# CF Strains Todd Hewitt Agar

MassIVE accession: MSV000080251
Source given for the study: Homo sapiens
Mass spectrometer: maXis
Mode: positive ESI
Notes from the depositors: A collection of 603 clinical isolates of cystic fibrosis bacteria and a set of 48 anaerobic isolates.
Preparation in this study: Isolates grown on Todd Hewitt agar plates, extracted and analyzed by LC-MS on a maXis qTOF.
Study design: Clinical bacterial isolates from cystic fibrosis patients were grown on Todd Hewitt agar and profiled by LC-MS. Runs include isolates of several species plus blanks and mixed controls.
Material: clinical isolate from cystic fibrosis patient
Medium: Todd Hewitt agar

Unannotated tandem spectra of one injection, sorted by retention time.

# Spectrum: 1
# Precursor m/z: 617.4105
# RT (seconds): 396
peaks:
(320.1959, 1000);(135.0813, 165);
(140.0663, 165);(321.1673, 163);
(372.1353, 156);(450.1956, 138);
(175.0432, 136);(318.1803, 136);
(425.1492, 130);(322.2121, 125);
(203.0031, 123);(146.1275, 121);
(131.0000, 119);(177.1087, 119)

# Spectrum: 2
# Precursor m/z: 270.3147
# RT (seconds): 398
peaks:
(184.0754, 1000);(172.0764, 985);
(159.0689, 932);(270.3123, 643);
(158.1874, 553);(185.0856, 451);
(130.0643, 440);(186.0932, 440);
(211.0836, 286);(209.0609, 278);
(105.0723, 263);(204.9281, 263);
(168.0794, 252);(173.9142, 226)

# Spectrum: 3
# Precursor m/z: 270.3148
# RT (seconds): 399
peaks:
(159.0686, 1000);(184.0741, 879);
(172.0777, 377);(198.0899, 246);
(186.0943, 239);(161.0859, 182);
(270.3112, 173);(96.9874, 156);
(158.0618, 154);(160.0755, 149);
(82.9811, 147);(120.0516, 145);
(178.0784, 145);(185.0817, 145)

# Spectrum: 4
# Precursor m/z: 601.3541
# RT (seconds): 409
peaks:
(601.3582, 1000);(211.1277, 206);
(357.1822, 188);(455.3013, 98);
(87.0426, 96);(168.1430, 92);
(373.8135, 88);(392.8564, 85);
(464.1844, 85);(316.1563, 83);
(387.1795, 83);(582.0723, 83);
(250.9391, 82);(358.1962, 80)

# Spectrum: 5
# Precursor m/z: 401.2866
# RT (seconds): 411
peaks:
(401.2879, 1000);(296.2917, 412);
(254.1550, 228);(254.9955, 202);
(242.2980, 184);(288.2239, 184);
(157.0536, 167);(184.9885, 164);
(353.2492, 164);(111.1130, 158);
(239.1151, 158);(304.0374, 158);
(339.2049, 155);(96.9600, 149)

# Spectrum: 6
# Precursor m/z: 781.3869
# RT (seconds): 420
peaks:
(689.3394, 1000);(690.3413, 514);
(132.0997, 503);(537.2229, 357);
(86.0948, 224);(538.2274, 204);
(171.1482, 190);(103.0122, 187);
(193.0534, 182);(361.0107, 179);
(140.0687, 176);(403.2474, 159);
(561.2829, 156);(558.7144, 154)

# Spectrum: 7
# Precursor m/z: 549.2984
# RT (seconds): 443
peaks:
(379.1689, 1000);(380.1727, 392);
(233.1083, 151);(381.1786, 120);
(364.7552, 107);(72.0877, 100);
(215.1053, 100);(115.9611, 96);
(275.1177, 93);(380.1271, 89);
(229.1502, 85);(335.1379, 83);
(242.2829, 82);(258.2784, 80)

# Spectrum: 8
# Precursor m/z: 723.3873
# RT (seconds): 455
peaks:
(525.2269, 1000);(553.2557, 716);
(723.3911, 663);(526.2347, 382);
(554.2618, 260);(251.0478, 226);
(173.1391, 197);(525.3105, 195);
(113.1316, 184);(527.2366, 174);
(581.3478, 158);(247.1585, 150);
(554.3292, 150);(697.3571, 147)

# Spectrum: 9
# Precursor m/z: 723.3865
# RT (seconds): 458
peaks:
(525.2300, 1000);(723.3879, 372);
(526.2275, 271);(400.2307, 162);
(553.2690, 141);(343.2144, 123);
(720.5076, 117);(152.0400, 114);
(293.1721, 114);(310.3049, 114);
(552.8041, 114);(375.2133, 112);
(554.1229, 110);(222.2339, 107)

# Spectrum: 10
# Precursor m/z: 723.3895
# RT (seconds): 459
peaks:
(525.2289, 1000);(553.2554, 447);
(723.3928, 278);(526.2341, 225);
(336.9823, 177);(579.5313, 174);
(360.8593, 161);(223.0704, 158);
(374.2975, 145);(423.8795, 135);
(270.9771, 131);(551.5057, 128);
(251.1089, 124);(160.9824, 119)

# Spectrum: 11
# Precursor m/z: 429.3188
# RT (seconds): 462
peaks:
(429.3161, 1000);(83.0845, 148);
(298.1978, 141);(121.0337, 139);
(171.1077, 139);(275.9053, 135);
(325.3241, 133);(90.9755, 130);
(149.0088, 126);(393.2865, 122);
(367.0152, 107);(135.0077, 105);
(181.0088, 101);(107.0933, 99)

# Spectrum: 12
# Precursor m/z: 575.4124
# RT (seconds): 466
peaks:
(575.4136, 1000);(396.2364, 116);
(469.1789, 106);(529.9794, 99);
(149.0329, 91);(251.1343, 89);
(222.8777, 86);(253.1324, 86);
(282.1477, 84);(245.0474, 83);
(248.9245, 81);(257.0855, 79);
(379.1634, 79);(367.9255, 78)

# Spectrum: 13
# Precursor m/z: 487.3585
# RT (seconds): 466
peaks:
(487.3592, 1000);(251.0461, 153);
(244.2017, 132);(156.0744, 130);
(305.1929, 130);(86.0938, 128);
(132.1083, 128);(149.0305, 116);
(157.0818, 114);(308.3265, 112);
(355.2174, 105);(205.1218, 100);
(341.0271, 98);(251.1217, 96)

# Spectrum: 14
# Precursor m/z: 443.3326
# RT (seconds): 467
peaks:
(443.3344, 1000);(130.0599, 173);
(441.3695, 160);(215.1174, 151);
(149.1009, 146);(329.1428, 144);
(284.2635, 131);(341.3162, 131);
(102.0902, 129);(299.9921, 129);
(121.1101, 122);(204.9881, 113);
(283.2574, 113);(337.1433, 113)

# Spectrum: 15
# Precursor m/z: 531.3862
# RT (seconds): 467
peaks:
(531.3836, 1000);(171.0676, 268);
(111.0460, 239);(161.1360, 179);
(129.0936, 174);(328.2237, 170);
(431.2296, 165);(97.0619, 154);
(115.0768, 147);(202.1037, 147);
(260.1193, 145);(107.8516, 142);
(129.0552, 142);(197.1631, 142)

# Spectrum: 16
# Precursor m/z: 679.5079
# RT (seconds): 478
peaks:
(351.2503, 1000);(340.1062, 171);
(677.4946, 160);(113.0957, 141);
(195.0001, 141);(352.2613, 139);
(244.9105, 136);(132.0991, 123);
(242.2732, 123);(102.9738, 117);
(301.1431, 113);(413.2932, 113);
(529.1970, 110);(299.1146, 106)

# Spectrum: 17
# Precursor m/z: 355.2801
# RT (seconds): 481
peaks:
(172.0767, 1000);(355.2824, 792);
(186.0915, 786);(159.0667, 703);
(86.9870, 252);(299.2158, 233);
(77.0029, 224);(256.1810, 220);
(283.1804, 217);(229.1356, 211);
(202.1036, 204);(160.0708, 198);
(108.0891, 195);(113.0788, 192)

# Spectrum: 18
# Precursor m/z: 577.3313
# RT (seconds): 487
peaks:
(379.1677, 1000);(407.1992, 824);
(380.1667, 546);(575.4163, 303);
(206.9050, 174);(252.9458, 174);
(359.2074, 164);(117.0901, 155);
(343.2185, 155);(408.2101, 151);
(254.9923, 139);(104.9920, 134);
(115.0384, 134);(237.1395, 134)

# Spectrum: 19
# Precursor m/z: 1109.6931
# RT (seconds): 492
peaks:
(577.3304, 1000);(578.3348, 408);
(379.1604, 207);(555.3715, 103);
(158.9935, 94);(580.5444, 88);
(579.3780, 87);(446.7059, 83);
(365.1888, 80);(455.2674, 79);
(312.2623, 77);(581.4103, 76);
(863.3879, 76);(555.3267, 74)

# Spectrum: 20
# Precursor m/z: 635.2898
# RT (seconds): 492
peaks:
(379.1700, 1000);(578.3320, 543);
(577.3290, 515);(380.1671, 293);
(407.2005, 286);(111.0417, 176);
(448.2198, 173);(276.1723, 168);
(290.2083, 163);(293.2438, 163);
(317.1254, 163);(243.1465, 161);
(192.0217, 154);(349.7234, 154)

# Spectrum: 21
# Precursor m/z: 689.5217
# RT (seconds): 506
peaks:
(355.2692, 1000);(354.2707, 948);
(359.2411, 811);(353.2654, 800);
(551.5010, 797);(239.2360, 504);
(360.2395, 420);(360.7379, 284);
(359.7454, 280);(356.2773, 254);
(361.2340, 228);(363.2745, 224);
(331.2772, 207);(480.2413, 181)

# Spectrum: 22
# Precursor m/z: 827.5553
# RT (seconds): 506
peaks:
(497.2807, 1000);(353.2660, 464);
(498.2816, 192);(162.9064, 185);
(164.9094, 176);(499.2822, 176);
(354.2704, 171);(163.9244, 143);
(183.9330, 134);(187.0466, 127);
(168.9174, 120);(200.9524, 115);
(158.9662, 108);(480.7555, 101)

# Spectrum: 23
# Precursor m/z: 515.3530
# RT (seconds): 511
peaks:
(515.3516, 1000);(307.1080, 237);
(251.0479, 228);(231.1532, 194);
(378.2118, 147);(179.1039, 138);
(284.2989, 129);(235.1234, 127);
(122.9349, 121);(232.1395, 121);
(379.2679, 116);(329.2761, 112);
(387.2264, 112);(162.9077, 110)

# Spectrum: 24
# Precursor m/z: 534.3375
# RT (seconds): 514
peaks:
(534.3367, 1000);(363.1754, 232);
(422.2258, 181);(222.1124, 176);
(497.2370, 155);(309.2623, 135);
(129.1002, 133);(150.0415, 133);
(292.2946, 127);(151.1124, 125);
(405.3415, 123);(414.2228, 118);
(252.2631, 116);(476.3101, 116)

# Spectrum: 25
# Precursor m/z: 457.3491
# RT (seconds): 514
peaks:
(457.3476, 1000);(101.0602, 137);
(188.0699, 118);(213.0172, 118);
(130.9977, 116);(175.1485, 111);
(325.2121, 109);(327.0898, 99);
(264.0807, 97);(83.0499, 95);
(175.0380, 95);(97.1048, 84);
(384.6640, 78);(168.0423, 73)

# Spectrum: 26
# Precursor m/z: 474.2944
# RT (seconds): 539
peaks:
(474.2898, 1000);(471.3621, 341);
(181.0338, 169);(193.0201, 151);
(111.0794, 148);(120.0786, 146);
(243.1153, 144);(87.0444, 141);
(470.2856, 139);(177.1087, 135);
(458.4283, 128);(274.1145, 125);
(312.1497, 121);(316.2549, 121)

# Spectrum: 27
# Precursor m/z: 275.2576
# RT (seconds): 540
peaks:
(175.0611, 1000);(146.0605, 261);
(176.0664, 189);(188.0679, 182);
(202.0849, 173);(203.0898, 108);
(147.0648, 102);(161.0533, 84);
(125.1467, 79);(217.0989, 79);
(242.1187, 79);(115.0534, 75);
(104.0447, 73);(131.0707, 73)

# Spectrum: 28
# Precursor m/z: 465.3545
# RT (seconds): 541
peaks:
(465.3542, 1000);(353.2276, 197);
(163.1084, 86);(175.0515, 84);
(213.9849, 84);(173.9722, 79);
(187.1064, 78);(99.0818, 76);
(168.9794, 76);(377.1536, 73);
(339.2530, 72);(250.1558, 66);
(263.2034, 65);(193.0648, 63)

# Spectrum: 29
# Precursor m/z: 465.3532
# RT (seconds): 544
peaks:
(465.3530, 1000);(353.2290, 201);
(149.0933, 91);(307.1858, 78);
(190.1240, 75);(250.1503, 71);
(463.3148, 68);(354.2329, 66);
(90.9715, 62);(192.1070, 62);
(202.1656, 59);(95.0840, 58);
(352.2110, 58);(278.1413, 57)

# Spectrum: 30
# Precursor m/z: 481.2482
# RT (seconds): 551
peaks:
(481.2457, 1000);(425.1810, 403);
(287.2063, 148);(275.0740, 140);
(426.1886, 130);(243.9103, 125);
(118.0712, 117);(109.0609, 115);
(435.2938, 111);(161.9934, 107);
(134.9986, 105);(160.9602, 103);
(253.0571, 101);(440.3060, 101)

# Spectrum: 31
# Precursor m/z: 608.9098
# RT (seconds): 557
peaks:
(381.2987, 1000);(89.0499, 910);
(203.1302, 910);(200.1192, 753);
(229.1420, 730);(362.9326, 719);
(258.1612, 697);(145.0868, 663);
(284.8224, 652);(175.0364, 618);
(242.1190, 618);(399.3336, 618);
(253.2024, 607);(233.1800, 596)

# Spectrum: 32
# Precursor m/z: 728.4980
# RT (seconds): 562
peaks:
(591.5328, 1000);(186.1262, 642);
(117.0945, 418);(728.5081, 319);
(685.4675, 230);(244.1665, 227);
(392.9354, 209);(726.0051, 200);
(506.6639, 194);(352.8126, 191);
(511.8273, 191);(568.6404, 188);
(684.4310, 176);(473.1880, 173)

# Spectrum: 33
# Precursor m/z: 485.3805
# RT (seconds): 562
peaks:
(485.3773, 1000);(95.0822, 144);
(127.0778, 137);(232.8490, 135);
(160.1262, 130);(339.1760, 128);
(205.1077, 121);(222.1069, 117);
(184.8832, 115);(202.8987, 112);
(345.1219, 112);(143.8848, 108);
(220.9441, 108);(259.0561, 106)

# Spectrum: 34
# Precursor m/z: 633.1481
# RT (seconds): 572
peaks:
(633.1480, 1000);(301.0569, 217);
(631.3973, 211);(358.0800, 205);
(630.3797, 188);(283.0734, 154);
(355.0589, 146);(554.3016, 139);
(630.4095, 139);(315.8806, 133);
(326.1524, 125);(357.0709, 123);
(404.2181, 123);(145.0890, 121)

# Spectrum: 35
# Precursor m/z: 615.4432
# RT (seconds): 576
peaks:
(615.4396, 1000);(80.9511, 161);
(174.9488, 144);(284.8172, 142);
(224.0687, 136);(476.3194, 133);
(210.0798, 129);(357.9089, 127);
(288.1964, 121);(495.3528, 121);
(613.4139, 121);(257.2672, 114);
(416.0460, 114);(268.9491, 112)

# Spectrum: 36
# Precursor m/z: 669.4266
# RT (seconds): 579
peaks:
(669.4288, 1000);(87.0440, 324);
(666.4560, 175);(261.1676, 159);
(264.8375, 139);(415.2370, 127);
(205.1316, 114);(245.1470, 114);
(242.2856, 112);(371.2465, 108);
(475.2743, 108);(661.9633, 107);
(264.1262, 100);(132.0991, 98)

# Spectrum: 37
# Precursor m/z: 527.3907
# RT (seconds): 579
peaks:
(527.3898, 1000);(165.0537, 76);
(83.0862, 62);(217.0519, 60);
(233.1978, 53);(125.0600, 51);
(388.2504, 49);(303.1646, 47);
(87.0426, 46);(184.8908, 46);
(266.2077, 46);(276.2220, 45);
(371.0091, 45);(412.2794, 44)

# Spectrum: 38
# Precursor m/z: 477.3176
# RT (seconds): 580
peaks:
(477.3168, 1000);(365.1960, 325);
(153.0513, 200);(311.2943, 154);
(154.0618, 121);(225.1897, 120);
(475.3871, 114);(133.0812, 111);
(236.1274, 105);(166.1307, 104);
(366.2535, 96);(431.2751, 95);
(190.0162, 93);(343.2150, 91)

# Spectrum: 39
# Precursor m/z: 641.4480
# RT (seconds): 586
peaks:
(477.3158, 1000);(641.4471, 453);
(584.3932, 313);(478.3234, 292);
(260.1577, 239);(335.1943, 218);
(280.1486, 208);(262.1383, 183);
(317.1870, 177);(639.4211, 169);
(298.1608, 163);(367.2620, 150);
(213.1034, 144);(381.2761, 138)

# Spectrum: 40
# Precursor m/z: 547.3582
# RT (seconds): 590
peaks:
(157.0844, 1000);(413.2658, 966);
(414.2730, 330);(189.0120, 210);
(135.1177, 161);(414.1913, 145);
(156.1465, 118);(242.9268, 118);
(415.2627, 116);(301.1451, 112);
(341.2000, 112);(302.1632, 111);
(391.2743, 111);(124.9689, 109)

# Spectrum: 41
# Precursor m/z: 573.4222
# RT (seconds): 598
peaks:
(573.4180, 1000);(247.1057, 310);
(359.2287, 277);(461.2997, 224);
(221.0428, 197);(377.2372, 188);
(513.3765, 184);(242.8545, 166);
(85.1026, 150);(287.1797, 148);
(116.0708, 146);(151.0763, 146);
(372.0215, 144);(176.8766, 142)

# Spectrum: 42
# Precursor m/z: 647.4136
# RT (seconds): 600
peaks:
(647.4153, 1000);(281.1330, 364);
(476.2632, 195);(235.1286, 191);
(588.3964, 185);(146.9170, 173);
(240.1369, 156);(347.7933, 142);
(204.0641, 138);(407.3098, 138);
(148.1194, 132);(99.0916, 128);
(254.8212, 128);(369.1049, 128)

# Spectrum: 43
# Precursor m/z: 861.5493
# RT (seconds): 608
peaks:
(527.2991, 1000);(471.2363, 968);
(415.1742, 795);(528.3024, 351);
(619.2854, 345);(581.2379, 295);
(637.2940, 238);(675.3478, 220);
(472.2440, 217);(563.2243, 206);
(416.1759, 187);(731.4188, 170);
(219.1754, 167);(861.5522, 159)

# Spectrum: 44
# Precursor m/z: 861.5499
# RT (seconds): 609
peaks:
(527.2982, 1000);(471.2388, 995);
(415.1733, 911);(581.2370, 465);
(416.1750, 334);(637.3034, 312);
(528.3046, 305);(619.2953, 266);
(563.2316, 234);(564.2282, 206);
(472.2428, 192);(731.4189, 189);
(861.5484, 185);(675.3455, 184)

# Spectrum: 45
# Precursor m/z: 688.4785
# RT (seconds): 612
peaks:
(688.4787, 1000);(686.4608, 413);
(628.4409, 324);(685.4332, 289);
(99.0787, 207);(284.8174, 201);
(251.0869, 199);(308.1494, 199);
(576.3403, 199);(423.2623, 168);
(551.4981, 168);(260.1642, 156);
(550.4939, 153);(325.2054, 151)

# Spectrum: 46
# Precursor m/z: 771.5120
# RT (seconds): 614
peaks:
(769.5242, 1000);(771.5200, 829);
(334.1651, 690);(331.2234, 487);
(258.1608, 468);(760.5125, 468);
(696.5024, 456);(117.0880, 449);
(201.1242, 449);(409.2320, 437);
(352.1742, 430);(363.2352, 411);
(600.3820, 386);(149.0693, 380)

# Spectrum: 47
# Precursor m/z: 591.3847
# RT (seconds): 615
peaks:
(591.3855, 1000);(211.0611, 454);
(213.0750, 444);(479.2609, 358);
(169.0465, 279);(177.0925, 234);
(193.0494, 220);(552.3630, 220);
(149.0581, 215);(310.3058, 211);
(533.3737, 200);(419.2545, 195);
(481.2793, 193);(553.3720, 188)

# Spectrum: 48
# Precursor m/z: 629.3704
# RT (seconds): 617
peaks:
(629.3732, 1000);(432.2356, 148);
(544.3492, 127);(353.2419, 122);
(516.3645, 122);(344.7967, 101);
(583.4928, 99);(190.9023, 97);
(256.9006, 96);(300.1987, 96);
(218.9215, 93);(120.0796, 91);
(223.1301, 89);(260.1659, 89)

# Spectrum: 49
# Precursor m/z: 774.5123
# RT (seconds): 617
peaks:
(774.5081, 1000);(714.4805, 327);
(772.4977, 306);(334.1664, 226);
(316.1562, 146);(712.4589, 125);
(716.5367, 113);(332.1548, 108);
(772.0356, 105);(772.5955, 96);
(311.0025, 93);(405.1018, 92);
(284.8128, 89);(118.0946, 88)

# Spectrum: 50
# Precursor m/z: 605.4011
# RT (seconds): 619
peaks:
(605.4021, 1000);(602.4389, 528);
(603.4213, 428);(225.0780, 341);
(493.2823, 292);(546.3858, 260);
(496.2519, 198);(433.2873, 196);
(495.2712, 192);(490.3119, 180);
(322.1978, 163);(572.9722, 160);
(439.1967, 151);(292.1934, 147)

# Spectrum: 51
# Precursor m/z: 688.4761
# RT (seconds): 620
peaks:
(688.4744, 1000);(628.4595, 205);
(308.1486, 182);(686.4522, 169);
(629.4526, 139);(251.0884, 125);
(516.3298, 106);(551.5073, 74);
(290.1310, 65);(309.1566, 58);
(464.2136, 58);(311.1113, 57);
(685.4274, 56);(572.3940, 54)

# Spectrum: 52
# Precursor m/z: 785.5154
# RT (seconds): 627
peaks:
(785.5181, 1000);(200.1214, 949);
(87.0436, 700);(319.2074, 696);
(203.1250, 341);(783.5500, 318);
(291.2122, 301);(783.0400, 291);
(429.2797, 263);(258.1573, 260);
(145.0900, 257);(316.1956, 257);
(435.2935, 253);(345.2144, 243)

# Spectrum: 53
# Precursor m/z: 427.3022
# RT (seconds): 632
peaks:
(427.3022, 1000);(90.9775, 262);
(425.3520, 238);(190.9055, 221);
(226.9491, 176);(425.2821, 169);
(242.8497, 157);(382.2946, 157);
(156.1343, 145);(128.9629, 138);
(235.1300, 138);(147.1125, 133);
(312.9310, 131);(385.1775, 131)

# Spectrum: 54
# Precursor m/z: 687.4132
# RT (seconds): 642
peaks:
(687.4138, 1000);(685.4363, 124);
(385.7372, 91);(184.8857, 83);
(285.8258, 80);(391.6946, 80);
(177.0638, 79);(530.4230, 79);
(611.4402, 78);(549.4210, 75);
(215.1697, 73);(216.9251, 73);
(453.7882, 73);(464.9639, 71)

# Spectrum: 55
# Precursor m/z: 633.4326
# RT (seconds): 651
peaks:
(633.4316, 1000);(521.3033, 319);
(90.9760, 143);(409.1906, 130);
(631.4399, 130);(144.9356, 126);
(522.3196, 118);(372.1889, 99);
(401.0026, 99);(206.8905, 97);
(351.9685, 97);(157.1215, 93);
(299.9813, 93);(251.1560, 91)

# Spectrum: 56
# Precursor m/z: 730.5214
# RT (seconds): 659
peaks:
(730.5244, 1000);(618.3996, 298);
(157.1199, 249);(288.1895, 194);
(727.4634, 185);(121.9914, 177);
(728.5090, 174);(99.0808, 170);
(336.9541, 163);(239.0910, 161);
(182.0830, 157);(216.9222, 157);
(397.0052, 155);(161.0863, 152)

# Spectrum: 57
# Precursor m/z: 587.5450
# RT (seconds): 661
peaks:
(587.5472, 1000);(176.0623, 89);
(226.9481, 84);(216.9210, 61);
(220.0077, 48);(330.9512, 44);
(186.1553, 43);(158.9624, 43);
(153.0170, 42);(242.9384, 42);
(300.3047, 42);(80.9473, 41);
(90.9751, 41);(139.0844, 40)

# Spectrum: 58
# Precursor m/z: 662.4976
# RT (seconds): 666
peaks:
(662.4903, 1000);(321.8641, 156);
(320.8541, 149);(231.1657, 147);
(161.0156, 142);(628.4086, 135);
(326.9109, 131);(598.4311, 131);
(175.0306, 128);(526.7997, 126);
(623.5543, 126);(301.2161, 124);
(533.3355, 122);(323.1549, 119)

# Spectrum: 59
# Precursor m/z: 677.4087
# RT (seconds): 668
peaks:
(677.4079, 1000);(610.8276, 174);
(675.4263, 165);(631.3974, 162);
(216.9252, 153);(247.2092, 146);
(310.9998, 146);(632.9869, 146);
(483.5321, 143);(80.9459, 141);
(207.1344, 138);(158.9588, 136);
(294.9457, 136);(446.9802, 136)

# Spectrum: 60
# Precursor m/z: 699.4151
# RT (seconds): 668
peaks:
(699.4146, 1000);(158.9614, 139);
(218.9191, 129);(350.2191, 101);
(90.9829, 98);(226.9447, 95);
(565.0065, 84);(184.8917, 82);
(680.4749, 82);(639.0635, 81);
(109.1043, 79);(372.9155, 79);
(539.3485, 79);(204.1412, 76)

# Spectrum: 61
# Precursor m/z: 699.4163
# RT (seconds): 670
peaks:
(699.4138, 1000);(226.9489, 210);
(203.1284, 115);(260.1596, 96);
(186.1235, 95);(87.0441, 91);
(158.9648, 83);(599.4897, 83);
(216.9176, 69);(243.9485, 67);
(81.0299, 63);(123.1115, 54);
(683.1114, 54);(608.0695, 53)

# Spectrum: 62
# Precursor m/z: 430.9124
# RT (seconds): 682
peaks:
(158.9634, 1000);(226.9485, 804);
(90.9752, 680);(429.2851, 585);
(238.9552, 200);(131.9757, 181);
(123.1245, 162);(163.8504, 148);
(218.9597, 143);(389.2827, 143);
(428.3101, 143);(206.8936, 138);
(429.3289, 138);(170.9670, 134)

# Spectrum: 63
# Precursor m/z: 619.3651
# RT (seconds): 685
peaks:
(619.3680, 1000);(216.9245, 466);
(270.9479, 154);(594.4055, 154);
(226.9625, 147);(158.9686, 145);
(616.6295, 145);(472.4658, 138);
(461.0717, 136);(80.9457, 134);
(330.9231, 134);(508.9796, 134);
(184.8831, 129);(262.9709, 127)

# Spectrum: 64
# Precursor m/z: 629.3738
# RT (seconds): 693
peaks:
(629.3778, 1000);(226.9540, 165);
(330.9523, 117);(627.4587, 108);
(561.4079, 106);(216.9240, 100);
(324.2753, 100);(357.1924, 98);
(157.1286, 96);(487.4447, 96);
(176.0697, 95);(383.0342, 93);
(191.0377, 92);(286.0424, 92)

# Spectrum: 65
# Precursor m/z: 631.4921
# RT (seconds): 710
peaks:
(474.3099, 1000);(586.4318, 513);
(530.3723, 511);(418.2471, 329);
(531.3753, 305);(475.3067, 274);
(587.4362, 231);(369.0962, 172);
(158.9657, 162);(628.7151, 160);
(249.8280, 155);(311.0545, 143);
(300.9769, 134);(628.7500, 134)

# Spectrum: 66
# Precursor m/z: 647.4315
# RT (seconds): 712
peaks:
(608.4175, 1000);(609.4197, 454);
(610.4342, 152);(647.4272, 133);
(178.0519, 66);(644.4501, 65);
(497.3765, 65);(554.5775, 59);
(177.1220, 59);(644.5511, 56);
(204.9822, 55);(385.3352, 55);
(261.1590, 53);(607.6073, 53)

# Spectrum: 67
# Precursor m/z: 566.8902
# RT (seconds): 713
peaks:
(226.9509, 1000);(158.9615, 168);
(282.2876, 151);(161.0432, 139);
(337.3810, 137);(362.9219, 134);
(299.2972, 132);(206.8940, 130);
(260.1774, 128);(310.3071, 128);
(500.3845, 126);(294.9456, 124);
(216.9187, 122);(501.0108, 118)

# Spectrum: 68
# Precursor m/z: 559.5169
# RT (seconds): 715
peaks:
(559.5187, 1000);(162.0507, 288);
(216.9233, 288);(515.3229, 227);
(284.8140, 215);(363.1733, 209);
(112.1135, 206);(124.0890, 189);
(286.9921, 183);(158.9659, 166);
(226.9485, 163);(392.3589, 163);
(473.2992, 163);(162.9977, 160)

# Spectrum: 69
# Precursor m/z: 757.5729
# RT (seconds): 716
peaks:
(757.5737, 1000);(420.8974, 199);
(216.9250, 186);(352.8947, 176);
(184.0825, 148);(226.9477, 145);
(291.1698, 135);(686.5746, 133);
(647.8154, 121);(223.0634, 115);
(288.1979, 113);(645.4537, 113);
(314.2139, 111);(515.3707, 111)

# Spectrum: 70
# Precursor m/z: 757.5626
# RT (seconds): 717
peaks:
(757.5689, 1000);(158.9605, 272);
(128.9847, 161);(226.9481, 141);
(352.8920, 130);(174.7957, 126);
(440.8835, 126);(293.1714, 120);
(488.7849, 120);(157.1187, 117);
(176.0622, 115);(517.3977, 111);
(148.9329, 109);(416.9736, 107)

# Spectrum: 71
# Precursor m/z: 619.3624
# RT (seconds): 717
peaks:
(619.3619, 1000);(155.1167, 222);
(389.2502, 216);(200.9431, 207);
(261.1518, 198);(411.2534, 194);
(216.9202, 191);(447.2594, 185);
(515.3031, 185);(572.4082, 185);
(162.0431, 182);(448.3069, 182);
(287.0261, 176);(616.5766, 176)

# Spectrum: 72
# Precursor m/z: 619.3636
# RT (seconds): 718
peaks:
(619.3620, 1000);(617.5695, 260);
(162.0494, 187);(617.4098, 187);
(420.8228, 184);(566.3747, 170);
(100.0911, 168);(413.3001, 163);
(226.9456, 151);(357.0621, 151);
(302.9596, 147);(445.2649, 140);
(475.3336, 140);(282.0167, 137)

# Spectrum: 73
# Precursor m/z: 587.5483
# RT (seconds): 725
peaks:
(587.5506, 1000);(226.9530, 202);
(210.0551, 194);(585.5332, 188);
(158.9655, 152);(136.0220, 128);
(216.9246, 126);(253.0739, 123);
(336.3463, 123);(371.2220, 119);
(459.3275, 117);(529.9825, 115);
(148.9489, 111);(338.9545, 111)

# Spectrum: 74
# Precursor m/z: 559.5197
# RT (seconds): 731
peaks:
(559.5204, 1000);(216.9226, 250);
(158.9657, 219);(217.9385, 209);
(226.9543, 179);(175.0320, 134);
(132.9901, 132);(436.1044, 126);
(286.9916, 124);(90.9738, 122);
(241.0971, 120);(288.9651, 120);
(457.3381, 120);(369.2289, 114)

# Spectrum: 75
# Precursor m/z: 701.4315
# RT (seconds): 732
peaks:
(701.4243, 1000);(226.9529, 968);
(362.9288, 465);(162.0517, 317);
(200.9509, 317);(298.9745, 256);
(429.2843, 256);(699.4711, 244);
(158.9612, 237);(313.8320, 231);
(698.4560, 208);(698.9667, 208);
(232.1341, 205);(517.8680, 205)

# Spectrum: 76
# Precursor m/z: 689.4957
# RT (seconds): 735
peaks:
(689.4915, 1000);(216.9239, 348);
(577.3760, 263);(686.4448, 202);
(437.1945, 187);(226.9497, 180);
(578.3809, 174);(133.0857, 159);
(350.8026, 149);(117.0901, 142);
(241.0773, 130);(483.4437, 130);
(648.3624, 127);(685.4580, 125)

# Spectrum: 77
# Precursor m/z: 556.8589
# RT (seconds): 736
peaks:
(226.9481, 1000);(216.9211, 630);
(158.9626, 500);(220.0377, 474);
(184.8912, 380);(80.9457, 354);
(530.8354, 354);(87.0463, 344);
(449.3529, 344);(304.1415, 339);
(202.0838, 328);(200.9438, 307);
(286.0580, 307);(533.3300, 302)

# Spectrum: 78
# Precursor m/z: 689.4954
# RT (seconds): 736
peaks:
(689.4942, 1000);(577.3666, 418);
(226.9496, 333);(158.9636, 314);
(686.4298, 309);(218.9162, 237);
(216.9210, 215);(288.2044, 179);
(350.9189, 176);(133.0631, 174);
(240.0480, 164);(312.0490, 162);
(612.5585, 150);(321.1393, 145)

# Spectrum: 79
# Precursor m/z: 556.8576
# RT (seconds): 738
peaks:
(226.9515, 1000);(554.3630, 761);
(158.9605, 743);(274.8858, 646);
(372.8036, 628);(163.0005, 602);
(299.3419, 602);(216.9730, 558);
(352.8963, 549);(553.6470, 522);
(284.8042, 513);(176.0615, 496);
(352.7977, 496);(209.9849, 487)

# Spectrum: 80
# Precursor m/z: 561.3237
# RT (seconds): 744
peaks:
(559.5197, 1000);(561.3218, 653);
(559.3797, 578);(158.9644, 252);
(135.0023, 239);(513.3738, 233);
(218.9199, 207);(515.3231, 177);
(226.9509, 146);(227.9499, 140);
(354.8899, 118);(90.9759, 116);
(291.9773, 116);(483.5166, 114)

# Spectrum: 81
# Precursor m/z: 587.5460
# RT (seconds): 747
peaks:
(587.5452, 1000);(175.0376, 248);
(585.5286, 206);(216.9175, 199);
(176.0609, 169);(107.9689, 167);
(158.9617, 157);(97.0987, 144);
(226.9540, 134);(90.9750, 132);
(460.3260, 130);(177.1162, 127);
(410.8504, 127);(351.0024, 123)

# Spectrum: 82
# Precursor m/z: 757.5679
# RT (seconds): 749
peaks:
(757.5666, 1000);(226.9485, 571);
(87.0439, 194);(180.9634, 148);
(90.9755, 146);(258.9572, 146);
(543.3676, 136);(430.2690, 134);
(532.3260, 132);(352.9003, 130);
(457.1197, 130);(515.0125, 128);
(422.8867, 126);(701.5702, 126)

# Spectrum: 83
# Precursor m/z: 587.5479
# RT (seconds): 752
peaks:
(587.5485, 1000);(226.9505, 250);
(158.9623, 189);(162.0466, 146);
(458.3454, 136);(312.0458, 134);
(140.0222, 132);(216.9224, 132);
(132.0904, 128);(340.8888, 128);
(134.0235, 120);(282.0452, 118);
(176.0317, 116);(246.9732, 116)

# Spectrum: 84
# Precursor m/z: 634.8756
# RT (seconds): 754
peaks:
(226.9517, 1000);(158.9614, 633);
(254.9486, 155);(270.0054, 140);
(184.8862, 138);(359.9510, 138);
(203.1313, 131);(217.0143, 127);
(310.3131, 121);(312.0208, 121);
(216.9210, 117);(519.3936, 117);
(132.9874, 114);(208.8948, 112)

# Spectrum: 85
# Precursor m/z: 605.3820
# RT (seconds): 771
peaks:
(537.3958, 1000);(603.4089, 298);
(538.3983, 294);(538.5285, 156);
(603.4799, 135);(243.2874, 118);
(134.0168, 108);(132.9901, 99);
(200.9532, 93);(540.3939, 91);
(600.7502, 91);(487.3047, 87);
(533.3281, 87);(204.0679, 85)

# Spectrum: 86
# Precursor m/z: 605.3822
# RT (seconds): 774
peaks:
(537.3928, 1000);(603.3997, 544);
(538.3982, 260);(539.3978, 259);
(596.1193, 115);(399.2388, 112);
(176.0396, 101);(570.9574, 98);
(603.2560, 93);(577.8754, 89);
(176.1345, 80);(329.1004, 80);
(565.4464, 77);(216.9413, 75)

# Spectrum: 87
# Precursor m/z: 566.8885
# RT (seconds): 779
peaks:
(226.9511, 1000);(158.9636, 615);
(90.9746, 262);(163.0351, 143);
(311.3122, 140);(88.0734, 138);
(94.0926, 134);(74.0114, 132);
(161.0207, 132);(428.9180, 130);
(310.3133, 128);(150.0276, 125);
(520.8176, 125);(363.9261, 123)

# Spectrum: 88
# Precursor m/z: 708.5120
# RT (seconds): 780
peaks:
(663.4535, 1000);(607.3911, 879);
(551.3275, 844);(495.2639, 661);
(664.4600, 625);(608.3990, 585);
(552.3297, 350);(496.2712, 247);
(439.1961, 246);(226.9466, 171);
(553.3286, 164);(322.1682, 154);
(497.2707, 151);(665.4571, 142)

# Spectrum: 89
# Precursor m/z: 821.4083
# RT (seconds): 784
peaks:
(685.4354, 1000);(686.4313, 461);
(687.4418, 115);(226.9495, 105);
(685.5707, 78);(685.6674, 73);
(423.2612, 60);(208.8939, 59);
(156.1337, 58);(421.8882, 58);
(162.1015, 57);(162.1319, 56);
(255.1729, 55);(819.5979, 55)

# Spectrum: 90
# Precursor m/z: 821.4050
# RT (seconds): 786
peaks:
(685.4323, 1000);(686.4346, 485);
(687.4367, 113);(156.1359, 107);
(226.9472, 98);(685.5621, 87);
(218.9207, 82);(158.0995, 81);
(243.9455, 76);(287.6865, 75);
(156.1185, 70);(344.8729, 70);
(200.9458, 68);(159.1861, 66)

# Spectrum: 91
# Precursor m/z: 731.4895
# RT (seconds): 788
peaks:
(686.4357, 1000);(687.4389, 760);
(688.4425, 262);(685.4368, 92);
(226.9487, 50);(686.5542, 38);
(688.5508, 36);(689.4454, 32);
(184.0700, 31);(362.9150, 28);
(727.4626, 27);(298.9765, 27);
(446.9994, 26);(580.6043, 26)
